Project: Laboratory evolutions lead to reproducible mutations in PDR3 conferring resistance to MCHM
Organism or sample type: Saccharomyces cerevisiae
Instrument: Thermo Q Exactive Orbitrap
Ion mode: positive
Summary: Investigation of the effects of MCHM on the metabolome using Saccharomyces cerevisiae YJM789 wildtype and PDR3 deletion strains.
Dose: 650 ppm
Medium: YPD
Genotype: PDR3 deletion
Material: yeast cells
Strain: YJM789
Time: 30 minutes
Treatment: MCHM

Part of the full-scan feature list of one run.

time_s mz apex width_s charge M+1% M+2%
221 112.018 2.2e6 5 - - -
221 261.170 1.4e6 84 - - -
221 178.071 1.1e5 9 - - -
221 316.952 8.9e4 8 - - -
222 236.126 2.6e5 11 3 58 -
222 374.677 2.2e5 10 - - -
222 264.967 1.7e5 32 - - -
222 61.034 1.1e5 10 - - -
223 264.944 4.8e5 31 - - -
223 377.924 4.0e5 7 - - -
223 238.928 1.8e5 33 - - -
223 503.562 1.8e5 9 3 85 -
223 167.982 1.7e5 34 - - -
223 255.157 1.1e5 13 - - -
224 378.175 3.1e5 6 - - -
224 276.181 2.8e5 43 - - -
224 274.450 8.8e4 13 - - -
224 75.056 8.8e4 11 - - -
224 213.149 4.7e5 74 - - -
224 235.170 3.1e5 143 - - -
224 102.116 2.6e5 43 - - -
224 211.128 2.4e5 7 - - -
224 205.962 1.3e5 28 - - -
224 162.002 1.3e5 31 - - -
224 192.003 1.2e5 24 - - -
224 125.038 9.6e4 15 - - -
224 121.072 8.9e4 21 - - -
225 132.035 2.8e5 12 - - -
225 156.966 2.8e5 54 - - -
225 279.954 1.4e5 30 - - -
225 204.025 1.3e5 32 - - -
225 289.165 1.2e5 32 - - -
225 248.186 1.1e5 28 - - -
225 117.935 1.1e5 18 - - -
225 301.951 1.0e5 21 - - -
225 222.113 8.2e4 12 - - -
226 112.018 2.2e6 3 - - -
226 197.993 5.8e5 61 - - -
226 246.398 4.1e5 8 - - -
226 102.031 4.0e5 10 - - -
226 328.195 2.4e5 6 3 76 -
226 176.972 2.4e5 59 - - -
226 246.649 2.2e5 6 - - -
226 193.930 1.2e5 30 - - -
226 160.079 8.4e4 23 - - -
226 197.021 7.8e4 12 - - -
227 126.972 2.6e5 21 - - -
227 193.989 1.5e5 34 - - -
227 311.147 1.5e5 41 - - -
227 166.955 1.3e5 13 - - -
227 159.965 1.3e5 32 - - -
227 172.988 1.1e5 21 - - -
227 263.946 7.4e4 3 - - -
228 125.530 9.4e5 12 - - -
228 137.038 3.8e5 12 - - -
228 243.102 1.9e5 47 - - -
228 163.998 9.9e4 22 - - -
228 188.998 9.4e4 15 - - -
228 110.009 7.4e4 7 - - -
229 102.038 3.8e5 15 - - -
229 181.978 3.1e5 22 - - -
229 140.951 2.9e5 13 - - -
229 262.173 2.2e5 44 - - -
229 234.178 2.0e5 55 - - -
229 111.024 1.5e5 10 - - -
229 299.913 1.1e5 26 - - -
229 265.975 8.8e4 14 - - -
229 199.030 9.9e5 59 - - -
229 165.983 5.2e5 30 - - -
229 90.508 4.7e5 11 - - -
229 294.462 1.7e5 29 - - -
229 304.892 1.6e5 30 - - -
229 193.007 1.5e5 26 - - -
229 117.025 1.3e5 18 - - -
229 170.985 9.3e4 17 - - -
229 164.995 9.2e4 12 - - -
230 112.018 2.1e6 9 - - -
230 167.999 1.2e6 14 - - -
230 116.525 8.9e5 21 - - -
230 130.008 4.8e5 47 - - -
230 139.982 3.1e5 37 - - -
230 247.943 1.1e5 19 - - -
230 137.988 1.1e5 8 - - -
230 165.994 8.2e4 6 - - -
231 143.040 2.3e6 37 1 5 -
231 227.983 1.0e6 67 - - -
231 171.035 6.6e5 36 - - -
231 318.851 2.0e5 7 - - -
231 219.970 2.0e5 33 - - -
231 213.983 1.8e5 39 - - -
231 246.989 1.6e5 14 - - -
231 65.020 1.6e5 44 - - -
231 230.131 1.6e5 5 - - -
231 239.390 1.4e5 6 - - -
231 168.999 1.3e5 26 - - -
231 120.025 1.1e5 6 - - -
231 115.522 7.9e4 8 - - -
232 170.022 1.5e6 39 - - -
232 94.547 5.5e5 22 - - -
232 110.017 3.2e5 7 - - -
